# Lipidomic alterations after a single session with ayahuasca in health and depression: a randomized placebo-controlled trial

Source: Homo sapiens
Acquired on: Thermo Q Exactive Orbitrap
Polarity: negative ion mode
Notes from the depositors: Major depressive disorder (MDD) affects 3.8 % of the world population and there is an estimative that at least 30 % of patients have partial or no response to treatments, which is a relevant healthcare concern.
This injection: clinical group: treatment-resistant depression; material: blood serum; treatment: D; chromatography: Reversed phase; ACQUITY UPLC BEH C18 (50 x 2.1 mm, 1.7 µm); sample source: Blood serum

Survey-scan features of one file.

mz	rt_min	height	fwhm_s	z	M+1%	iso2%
224.0233	13.21	4.0e5	15	-	-	-
551.0320	13.21	3.4e5	8	-	-	-
241.0700	13.21	3.2e5	10	-	-	-
187.0611	13.21	2.9e5	49	-	-	-
277.9361	13.21	2.7e5	20	-	-	-
169.0170	13.21	2.5e5	7	-	-	-
449.0979	13.21	2.4e5	6	-	-	-
491.2458	13.21	2.4e5	24	-	-	-
343.2122	13.21	2.3e5	8	-	-	-
250.9172	13.21	2.2e5	18	-	-	-
206.9945	13.21	2.1e5	7	-	-	-
158.0539	13.21	1.9e5	9	-	-	-
216.9914	13.22	5.0e5	7	-	-	-
414.9231	13.22	4.9e5	13	-	-	-
332.9203	13.22	4.1e5	17	-	-	-
602.9738	13.22	3.5e5	12	-	-	-
364.9786	13.22	3.2e5	10	-	-	-
301.0776	13.24	3.6e5	22	-	-	-
125.0431	13.24	3.5e5	25	-	-	-
593.2770	13.24	2.8e5	4	-	-	-
526.9878	13.24	2.8e5	4	-	-	-
141.0532	13.24	2.6e5	13	-	-	-
141.0610	13.24	2.6e5	32	-	-	-
387.1660	13.24	2.5e5	13	-	-	-
503.2860	13.24	2.3e5	9	-	-	-
247.1185	13.24	2.3e5	15	-	-	-
172.1423	13.24	2.1e5	5	-	-	-
479.3227	13.24	2.0e5	12	-	-	-
444.9847	13.25	4.7e5	16	-	-	-
443.0456	13.25	3.2e5	13	-	-	-
243.0873	13.25	3.0e5	51	-	-	-
236.9714	13.25	2.1e5	9	-	-	-
543.2833	13.25	1.9e5	7	-	-	-
358.9460	13.26	3.7e5	11	-	-	-
203.0093	13.26	3.5e5	17	-	-	-
522.9684	13.26	3.5e5	13	-	-	-
334.9173	13.26	2.7e5	16	-	-	-
468.3082	13.27	4.1e5	20	-	-	-
709.0211	13.27	4.0e5	11	-	-	-
742.5389	13.27	3.5e5	18	-	-	-
225.0380	13.27	3.1e5	9	-	-	-
194.9887	13.27	3.0e5	13	-	-	-
242.0283	13.27	2.4e5	7	-	-	-
101.0608	13.27	2.3e5	8	-	-	-
937.8967	13.27	2.0e5	6	-	-	-
547.3122	13.27	1.9e5	10	-	-	-
547.9897	13.28	4.1e5	14	-	-	-
383.0140	13.28	3.1e5	24	-	-	-
361.0424	13.28	2.6e5	6	-	-	-
313.1291	13.28	2.5e5	5	-	-	-
473.2759	13.28	2.5e5	10	-	-	-
405.2128	13.28	2.4e5	5	-	-	-
523.9455	13.28	2.1e5	8	-	-	-
440.9503	13.28	1.8e5	4	-	-	-
318.9952	13.29	5.1e5	15	-	-	-
373.0104	13.29	5.1e5	11	-	-	-
750.5437	13.29	4.5e5	8	-	-	-
239.0536	13.29	4.4e5	11	-	-	-
193.9619	13.29	4.3e5	19	-	-	-
424.9523	13.29	3.8e5	13	-	-	-
231.0873	13.29	3.4e5	126	-	-	-
205.9618	13.29	3.3e5	11	-	-	-
866.5910	13.29	2.9e5	12	1	79	-
196.9515	13.29	2.8e5	23	-	-	-
122.0611	13.29	2.7e5	15	-	-	-
250.9815	13.29	2.5e5	13	-	-	-
150.0018	13.29	2.3e5	21	-	-	-
244.0439	13.29	2.2e5	4	-	-	-
416.9201	13.29	2.1e5	6	-	-	-
376.1958	13.29	2.1e5	4	-	-	-
452.2942	13.31	4.0e5	23	-	-	-
209.0671	13.31	4.0e5	27	-	-	-
389.0763	13.31	3.5e5	16	-	-	-
376.9539	13.31	3.0e5	16	-	-	-
371.1711	13.31	2.8e5	6	-	-	-
357.9679	13.31	2.4e5	15	-	-	-
433.2441	13.31	2.3e5	11	-	-	-
146.9690	13.31	2.2e5	10	-	-	-
418.9684	13.31	2.0e5	19	-	-	-
169.0506	13.32	4.4e5	9	-	-	-
546.0184	13.32	3.3e5	17	-	-	-
656.9678	13.32	3.0e5	6	-	-	-
402.9976	13.32	2.9e5	15	-	-	-
150.0559	13.32	2.6e5	9	-	-	-
228.2048	13.32	2.5e5	7	-	-	-
345.1916	13.32	2.4e5	8	-	-	-
149.0094	13.32	2.4e5	11	-	-	-
307.9976	13.32	2.3e5	13	-	-	-
319.0335	13.32	2.3e5	7	-	-	-
341.1965	13.32	2.2e5	7	-	-	-
141.0224	13.33	4.8e5	17	-	-	-
613.0023	13.33	3.9e5	11	-	-	-
274.9715	13.33	3.3e5	13	-	-	-
125.0607	13.33	2.3e5	10	-	-	-
300.0807	13.34	4.5e5	25	-	-	-
209.0043	13.34	3.6e5	19	-	-	-
303.0397	13.34	3.3e5	19	-	-	-
516.9347	13.34	3.3e5	14	-	-	-
416.9738	13.34	3.2e5	18	-	-	-
483.0014	13.34	3.2e5	14	-	-	-
229.0444	13.34	2.8e5	12	-	-	-
425.0531	13.34	2.5e5	6	-	-	-
297.0079	13.34	2.4e5	7	-	-	-
559.9887	13.34	2.2e5	4	-	-	-
208.9346	13.35	3.4e5	10	-	-	-
301.1654	13.35	2.8e5	6	-	-	-
396.9308	13.35	2.3e5	6	-	-	-
220.9807	13.35	2.3e5	6	-	-	-
260.9812	13.35	2.0e5	9	-	-	-
523.3305	13.35	1.9e5	7	-	-	-
254.9611	13.37	5.2e5	16	-	-	-
178.9429	13.37	5.1e5	15	-	-	-
258.9841	13.37	3.7e5	47	-	-	-
342.9489	13.37	3.6e5	14	-	-	-
129.9757	13.37	3.1e5	16	-	-	-
582.9411	13.37	2.2e5	6	-	-	-
467.2862	13.37	1.9e5	11	-	-	-
309.0317	13.38	4.7e5	33	-	-	-
213.0768	13.38	3.6e5	22	-	-	-
256.9457	13.38	2.5e5	9	-	-	-
427.2340	13.38	2.3e5	6	-	-	-
386.9828	13.38	2.0e5	6	-	-	-
141.0226	13.39	5.0e5	11	-	-	-
819.5941	13.39	4.6e5	11	-	-	-
188.9717	13.39	4.3e5	6	-	-	-
498.9657	13.39	3.9e5	9	-	-	-
492.9614	13.39	3.7e5	14	-	-	-
352.9779	13.39	2.8e5	10	-	-	-
171.0663	13.39	2.7e5	7	-	-	-
127.9965	13.39	2.2e5	21	-	-	-
412.8957	13.39	2.0e5	6	-	-	-
385.1867	13.39	1.9e5	6	-	-	-
113.9261	13.39	1.8e5	3	-	-	-
541.9726	13.40	4.8e5	18	-	-	-
580.9691	13.40	4.1e5	7	-	-	-
510.9175	13.40	3.7e5	8	-	-	-
462.9687	13.40	2.9e5	11	-	-	-
576.9461	13.40	2.9e5	16	-	-	-
255.9488	13.40	2.2e5	9	-	-	-
330.9467	13.40	1.7e5	9	-	-	-
218.0428	13.40	1.6e5	22	-	-	-
141.0122	13.41	4.1e5	12	-	-	-
206.9802	13.41	3.3e5	13	-	-	-
569.9499	13.41	3.0e5	7	-	-	-
183.0329	13.41	2.8e5	13	-	-	-
560.9880	13.41	2.8e5	15	-	-	-
433.0188	13.41	2.8e5	7	-	-	-
346.0011	13.41	2.6e5	7	-	-	-
362.0154	13.41	2.4e5	13	-	-	-
382.9816	13.41	2.1e5	10	-	-	-
155.9468	13.41	1.6e5	4	-	-	-
459.0006	13.42	4.6e5	18	-	-	-
336.9663	13.42	3.8e5	14	-	-	-
510.9670	13.42	3.1e5	4	-	-	-
351.9511	13.42	2.5e5	6	-	-	-
692.9976	13.42	2.2e5	8	-	-	-
682.9711	13.44	5.3e5	9	-	-	-
554.9715	13.44	5.1e5	14	-	-	-
605.0238	13.44	4.8e5	11	-	-	-
434.9478	13.44	4.2e5	17	-	-	-
688.9880	13.44	3.9e5	14	-	-	-
425.0403	13.44	3.1e5	17	-	-	-
525.9856	13.44	2.9e5	4	-	-	-
840.5749	13.44	2.9e5	10	-	-	-
395.9829	13.44	2.7e5	4	-	-	-
276.9311	13.44	2.7e5	8	-	-	-
451.2104	13.44	2.4e5	23	-	-	-
584.9906	13.44	2.4e5	8	-	-	-
421.0506	13.44	2.0e5	6	-	-	-
570.9259	13.44	2.0e5	6	-	-	-
270.9747	13.44	1.7e5	4	-	-	-
225.1133	13.44	1.6e5	6	-	-	-
754.9369	13.45	5.1e5	13	-	-	-
472.9693	13.45	5.1e5	17	-	-	-
830.9212	13.45	4.7e5	4	-	-	-
558.9877	13.45	4.5e5	14	-	-	-
738.9594	13.45	4.1e5	9	-	-	-
376.9872	13.45	4.1e5	12	-	-	-
748.9193	13.45	4.0e5	8	-	-	-
385.0018	13.45	4.0e5	19	-	-	-
198.1134	13.45	3.9e5	10	-	-	-
732.9426	13.45	3.7e5	7	-	-	-
351.0160	13.45	3.5e5	11	-	-	-
832.9128	13.45	3.3e5	4	-	-	-
519.0313	13.45	3.2e5	16	-	-	-
257.0517	13.45	2.3e5	19	-	-	-
535.9558	13.45	2.2e5	10	-	-	-
379.9886	13.45	2.1e5	8	-	-	-
437.0275	13.45	1.9e5	4	-	-	-
168.9993	13.45	1.4e5	8	-	-	-
314.9800	13.46	5.3e5	14	-	-	-
552.9702	13.46	4.9e5	8	-	-	-
518.9653	13.46	4.9e5	12	-	-	-
756.9960	13.46	4.6e5	12	-	-	-
610.9948	13.46	4.3e5	9	-	-	-
542.9916	13.46	3.6e5	19	-	-	-
509.0049	13.46	3.5e5	10	-	-	-
216.9834	13.46	3.4e5	6	-	-	-
636.9742	13.46	3.4e5	14	-	-	-
361.9894	13.46	3.3e5	17	-	-	-
